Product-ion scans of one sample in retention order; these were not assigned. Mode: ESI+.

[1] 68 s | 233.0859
105.0324[100%], 193.9360[41%], 209.0628[34%], 211.9040[31%], 210.9898[29%], 214.0189[27%], 114.0535[26%], 190.1329[26%], 217.0856[26%], 226.9616[26%], 141.0672[25%], 149.0571[23%], 160.9898[23%], 130.0592[22%], 130.0851[22%], 197.0108[22%], 211.0767[22%], 186.9510[21%], 196.1100[21%], 225.0926[21%], 167.0781[20%], 186.0564[20%], 172.9575[18%], 165.0596[17%], 215.0887[17%]

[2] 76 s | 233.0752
233.0776[100%], 105.0330[16%], 102.0572[11%], 197.0106[8%], 160.9898[6%], 177.0711[5%], 77.0370[5%], 193.0832[5%], 148.9543[4%], 163.0751[4%], 188.9239[4%], 173.0762[4%], 200.7859[4%], 213.0073[4%], 120.9921[4%], 156.9625[3%], 209.0692[3%], 151.0714[3%], 213.0500[3%], 163.9747[3%], 199.0402[3%], 214.0899[3%], 227.0694[3%]

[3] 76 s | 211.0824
149.0601[100%], 105.0341[63%], 153.0353[10%], 204.9872[9%], 152.0294[8%], 149.0298[8%], 154.0515[7%], 111.0935[6%], 135.1141[6%], 136.1179[6%], 173.0475[6%], 125.9844[6%], 163.0775[6%], 95.0483[5%], 157.0572[5%], 155.0651[5%], 193.1052[4%]

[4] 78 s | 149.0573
149.0594[100%], 105.0345[12%], 146.0281[3%], 77.0376[2%], 126.0789[2%], 95.0489[2%], 105.0061[2%], 104.0092[2%], 125.0070[2%], 126.9978[1%], 121.0981[1%], 86.0586[1%], 130.0048[1%]

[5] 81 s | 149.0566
149.0594[100%], 105.0331[12%], 104.9998[3%], 113.1367[3%], 87.0376[2%], 132.0055[2%]

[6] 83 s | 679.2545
365.1346[100%], 337.1032[68%], 366.1331[18%], 338.1044[14%], 365.0723[6%], 398.9507[5%], 83.0247[5%], 292.0818[4%], 347.9810[4%], 460.3589[4%], 509.6126[4%], 589.1505[4%], 594.5371[4%], 296.0594[3%], 470.1202[3%], 475.0416[3%], 538.1285[3%], 366.9536[3%], 426.0675[3%], 619.0897[3%], 389.0443[3%], 458.4446[3%], 560.8644[3%], 208.0342[3%], 482.9792[3%], 308.9939[3%], 367.1639[3%], 423.1240[3%], 187.0758[3%], 621.7546[3%], 139.0374[3%], 473.4911[3%], 638.1739[3%], 339.1201[2%], 367.1377[2%], 617.5741[2%]

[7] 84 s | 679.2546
365.1356[100%], 337.1032[76%], 366.1447[46%], 311.9186[8%], 338.1068[6%], 376.9577[6%], 101.0582[5%], 316.7303[5%], 345.1050[4%], 384.0381[4%], 461.0778[4%], 368.0519[4%], 366.0628[4%], 214.0029[4%], 197.0079[4%], 358.9920[4%], 498.0676[4%], 337.0478[4%], 343.1335[4%], 183.0900[3%], 240.0535[3%], 365.0392[3%], 419.0543[3%], 511.0645[3%], 479.0944[3%], 489.0157[3%], 549.8674[3%], 669.1611[3%], 281.3410[3%], 508.0995[3%], 513.4904[3%], 520.5911[3%], 139.0376[3%], 247.9601[3%], 550.0787[3%], 603.5146[3%]

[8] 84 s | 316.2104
149.0595[100%], 150.0638[13%], 105.0334[11%], 316.2119[5%], 216.1366[2%]

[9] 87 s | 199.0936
199.0941[100%], 176.9714[17%], 181.1282[12%], 176.0501[10%], 146.0208[10%], 192.9779[9%], 145.9382[9%], 179.0471[8%], 180.0105[8%], 143.0866[7%], 158.0039[7%], 179.0070[6%], 176.0112[6%], 181.0863[5%]

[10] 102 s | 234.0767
177.0853[100%], 119.0898[74%], 183.0555[70%], 187.0482[68%], 132.0792[55%], 212.0645[51%], 219.1037[51%], 124.0444[47%], 143.0693[47%], 206.0651[45%], 162.0320[40%], 169.1045[40%], 223.0811[40%]

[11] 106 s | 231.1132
158.0963[100%], 231.1111[60%], 214.0834[39%], 188.0716[30%], 168.0805[20%], 130.0684[15%], 189.0700[12%], 159.1024[10%], 143.0728[10%], 154.0683[8%], 171.0643[7%], 169.0903[5%], 156.0838[5%], 215.0191[5%], 115.0510[5%], 117.0593[4%], 91.0543[4%], 209.0722[4%], 179.0673[3%], 221.7508[3%], 121.0581[3%], 157.0870[3%], 169.0483[3%], 123.0736[3%], 170.0528[3%], 215.0835[3%], 206.0475[2%], 148.0672[2%], 111.0272[2%], 118.0669[2%], 144.0771[2%], 191.0122[2%], 143.9790[2%], 186.0878[2%]

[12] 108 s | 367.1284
365.1368[100%], 321.1192[13%], 277.0959[8%], 235.0471[7%], 209.0509[7%], 365.0819[6%], 192.1067[6%], 251.0820[6%], 364.9857[6%], 252.0816[5%], 181.0911[5%], 289.1602[5%], 223.0441[4%], 321.1952[4%], 90.9764[4%], 233.0817[4%], 356.1337[4%], 358.1140[4%], 200.0026[4%], 205.0513[4%], 259.1114[4%], 163.0323[4%], 186.0923[3%], 207.0536[3%], 316.0297[3%], 187.1127[3%], 315.1546[3%], 320.1158[3%], 365.2445[3%], 291.1040[3%], 295.0950[3%], 143.0462[3%], 171.0968[3%], 275.0765[3%], 288.0829[3%], 322.1093[3%]

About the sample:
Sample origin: Homo sapiens
MS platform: maXis
Sample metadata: material: feces
Dataset: Danone fermentation study
Keywords: fecal, fermentation, fermented foods
